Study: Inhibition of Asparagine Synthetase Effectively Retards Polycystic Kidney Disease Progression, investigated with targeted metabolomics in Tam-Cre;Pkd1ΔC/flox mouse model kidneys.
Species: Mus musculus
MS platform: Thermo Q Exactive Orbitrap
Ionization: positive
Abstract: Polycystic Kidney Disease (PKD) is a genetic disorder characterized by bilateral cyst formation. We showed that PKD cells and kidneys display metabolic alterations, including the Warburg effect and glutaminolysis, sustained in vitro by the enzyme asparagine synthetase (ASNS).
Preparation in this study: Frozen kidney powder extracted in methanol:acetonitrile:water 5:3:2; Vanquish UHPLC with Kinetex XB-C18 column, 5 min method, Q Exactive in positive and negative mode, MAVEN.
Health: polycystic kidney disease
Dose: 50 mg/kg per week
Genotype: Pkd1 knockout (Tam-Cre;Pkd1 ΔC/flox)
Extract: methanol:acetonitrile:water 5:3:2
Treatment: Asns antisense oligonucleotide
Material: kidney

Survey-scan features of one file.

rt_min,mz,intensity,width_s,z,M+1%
4.02,119.517,1.2e5,4,-,-
4.02,235.973,1.2e5,5,-,-
4.02,140.951,9.4e4,3,-,-
4.02,247.167,8.0e4,4,-,-
4.03,143.959,2.3e5,4,-,-
4.03,114.971,1.1e5,2,-,-
4.03,160.984,1.1e5,7,-,-
4.03,252.937,7.9e4,1,-,-
4.03,326.937,7.6e4,4,-,-
4.03,143.981,5.3e4,2,-,-
4.03,714.893,1.8e5,2,-,-
4.03,187.126,9.1e4,7,-,-
4.03,193.999,8.7e4,2,-,-
4.03,227.944,8.0e4,4,-,-
4.04,78.500,1.6e5,3,-,-
4.04,83.536,1.5e5,5,-,-
4.04,139.018,9.3e4,6,-,-
4.04,98.521,8.4e4,5,-,-
4.04,191.962,7.7e4,3,-,-
4.04,145.035,7.6e4,10,-,-
4.04,100.112,7.6e4,2,-,-
4.04,101.071,7.5e4,6,-,-
4.04,318.792,7.1e4,4,-,-
4.04,140.041,6.2e4,1,-,-
4.04,103.956,6.1e4,4,-,-
4.04,101.012,1.3e5,4,-,-
4.04,222.112,1.0e5,10,-,-
4.04,173.030,7.7e4,8,-,-
4.04,234.459,7.5e4,1,-,-
4.04,147.984,6.9e4,2,-,-
4.05,89.011,2.4e5,4,-,-
4.05,168.484,1.5e5,2,-,-
4.05,155.987,1.3e5,2,-,-
4.05,109.516,1.2e5,3,-,-
4.05,117.935,8.0e4,19,-,-
4.05,184.991,6.2e4,2,-,-
4.05,173.985,6.1e4,2,-,-
4.05,187.984,5.2e4,2,-,-
4.05,411.522,1.0e5,3,-,-
4.06,199.975,1.6e5,2,-,-
